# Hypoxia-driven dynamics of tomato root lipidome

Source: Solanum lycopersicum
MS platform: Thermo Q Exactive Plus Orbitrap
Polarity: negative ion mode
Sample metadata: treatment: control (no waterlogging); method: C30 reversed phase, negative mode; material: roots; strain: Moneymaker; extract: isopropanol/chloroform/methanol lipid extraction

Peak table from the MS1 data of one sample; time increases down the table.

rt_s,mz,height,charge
827,112.9807,1.5e5,-
827,118.9351,9.2e4,-
827,213.9101,8.9e4,-
827,115.9603,7.5e4,-
827,159.0402,7.1e4,-
827,144.9587,6.1e4,-
827,158.8921,5.8e4,-
827,185.1175,5.3e4,-
827,228.9054,5.1e4,-
830,764.5458,2.9e5,1
830,146.9223,2.7e5,-
830,728.5149,2.2e5,1
830,774.5737,6.5e4,1
835,836.5803,1.1e5,1
837,801.8187,6.5e4,-
837,870.5489,6.5e4,-
837,742.5386,1.1e5,1
837,803.6426,7.3e4,-
839,756.5186,2.4e5,1
839,803.4848,7.3e4,-
839,792.5321,6.9e4,-
839,803.3027,6.8e4,-
839,951.4898,1.1e5,1
839,200.6417,5.4e4,-
842,950.4903,7.8e4,-
845,770.5346,1.4e5,1
845,891.5445,1.1e5,1
846,767.5312,2.0e5,1
846,106.8475,1.1e5,-
846,106.9590,5.5e4,-
848,797.5421,3.0e5,1
848,610.5047,6.4e4,-
849,743.4870,1.4e5,1
851,116.9195,3.9e5,-
851,753.5256,6.7e4,1
852,790.5606,4.3e5,1
852,840.5764,4.9e4,1
853,111.0074,6.6e4,-
853,768.5514,5.5e4,-
854,529.5312,2.9e5,1
854,565.5096,2.1e5,1
854,977.5060,5.7e4,1
856,642.5199,2.7e5,-
856,397.3686,2.2e5,1
856,600.5210,2.1e5,1
856,127.0387,1.2e5,-
856,687.5216,5.1e4,-
857,592.5284,1.1e5,1
858,987.6259,3.6e5,1
858,113.0229,2.5e5,-
858,688.5110,7.7e4,-
858,668.5088,6.6e4,1
858,573.5262,5.5e4,-
860,717.4716,2.4e5,1
860,812.5449,2.3e5,1
860,786.5733,1.5e5,1
860,112.9883,1.4e5,-
860,118.9351,6.2e4,-
860,173.9253,5.9e4,-
861,117.9273,4.5e5,1
861,145.9224,4.2e5,1
861,156.9799,4.0e5,1
861,113.9248,3.5e5,-
861,160.9728,2.6e5,-
861,231.9313,2.3e5,-
861,861.5499,1.4e5,-
861,580.4946,1.2e5,1
861,160.9782,8.6e4,-
861,206.9720,7.5e4,-
861,437.2057,7.4e4,1
861,134.9205,7.2e4,-
861,648.4818,5.9e4,-
861,696.4695,5.6e4,-
861,159.8928,5.5e4,-
861,669.4502,5.3e4,-
861,407.1686,5.1e4,-
863,212.9103,3.9e5,-
863,133.9223,2.9e5,-
863,189.9203,2.3e5,-
863,101.9323,2.3e5,-
863,117.9177,2.1e5,-
863,142.9278,1.9e5,-
863,697.4815,1.6e5,1
863,258.9007,1.5e5,-
863,742.5393,1.4e5,1
863,145.9301,1.4e5,-
863,342.8549,1.2e5,-
863,226.9780,1.2e5,-
863,341.8573,1.0e5,-
863,597.1890,9.7e4,-
863,712.4833,9.6e4,1
863,643.1789,9.1e4,1
863,162.8924,8.4e4,-
863,131.9143,8.3e4,-
863,160.9173,7.4e4,-
863,160.8916,7.3e4,-
863,221.8783,7.1e4,-
863,551.1985,6.8e4,-
863,200.8582,6.8e4,-
863,180.9725,6.5e4,-
863,156.8937,5.8e4,-
863,158.9676,5.5e4,-
863,115.8786,5.0e4,-
865,807.5298,1.3e5,1
865,112.9874,1.2e5,-
865,796.5979,1.1e5,-
865,666.4929,1.0e5,1
865,102.9305,5.7e4,-
865,676.4933,5.7e4,-
865,187.8880,5.5e4,-
865,128.9272,5.4e4,-
865,101.9400,4.9e4,-
866,148.9379,7.2e4,-
869,598.5053,1.7e5,1
869,239.0594,6.2e4,-
869,800.5444,5.8e4,1
870,455.3742,8.1e4,1
870,715.1117,5.5e4,-
871,863.4372,1.6e5,1
871,862.4395,1.0e5,-
871,862.5528,7.4e4,-
871,821.4277,4.9e4,-
873,134.8934,2.2e5,-
873,854.5921,2.0e5,1
873,136.8904,7.7e4,-
874,224.8798,8.9e4,-
874,782.4963,7.2e4,1
875,145.9224,3.2e5,-
875,781.5728,1.8e5,1
875,217.8535,6.8e4,-
875,845.5458,5.3e4,1
876,814.4336,2.8e5,1
876,178.6283,7.7e4,-
876,184.8889,5.1e4,-
876,715.1287,1.2e5,1
876,713.8722,8.1e4,1
876,112.9976,7.2e4,-
877,222.8777,1.8e5,-
877,220.8770,1.2e5,-
877,190.8876,8.9e4,-
878,165.0399,8.1e4,-
878,798.5652,5.8e4,1
878,313.0787,5.1e4,-
881,127.0387,1.1e5,-
882,778.5603,8.0e4,1
884,876.6120,4.9e4,1
885,965.5056,6.7e4,1
886,773.5341,2.2e5,1
886,112.9977,7.7e4,-
888,145.0494,3.3e5,-
888,820.5880,4.9e4,-
889,113.9875,2.6e5,-
889,702.5081,8.3e4,-
890,112.9461,7.1e4,-
890,781.5466,5.6e4,1
893,894.6226,6.7e4,1
894,112.9800,1.3e5,-
894,193.9308,5.3e4,-
895,987.6264,1.8e5,1
895,811.5581,1.1e5,1
895,854.5919,9.5e4,1
895,566.4790,7.5e4,1
897,117.0179,2.3e5,-
897,131.0701,1.6e5,-
897,804.5763,1.4e5,1
899,248.9603,7.2e4,-
902,112.9800,1.9e5,-
903,708.5460,2.7e5,-
903,577.5542,4.9e4,-
905,117.9177,2.5e5,-
906,837.5736,2.2e5,1
906,127.0387,1.2e5,-
906,159.0408,5.2e4,-
906,614.5363,5.2e4,-
906,115.9607,5.2e4,-
906,682.5242,5.0e4,1
908,342.8550,1.9e5,-
908,799.5582,9.1e4,-
908,261.9142,8.8e4,-
908,812.5447,8.0e4,1
908,332.8267,6.8e4,-
908,340.8595,6.4e4,-
908,158.8920,5.3e4,-
910,112.9803,1.7e5,-
910,112.9449,1.7e5,-
910,695.4661,8.8e4,1
910,112.9977,8.5e4,-
910,407.1688,8.2e4,-
910,146.9265,7.7e4,-
910,697.4815,7.4e4,-
910,158.9686,6.8e4,-
910,115.8785,6.6e4,-
910,821.5451,5.4e4,-
910,201.8584,5.2e4,-
910,183.8971,4.9e4,-
911,258.9007,4.4e5,-
911,118.9228,3.2e5,-
911,200.8582,2.3e5,-
911,597.1887,2.2e5,1
911,226.9781,2.1e5,-
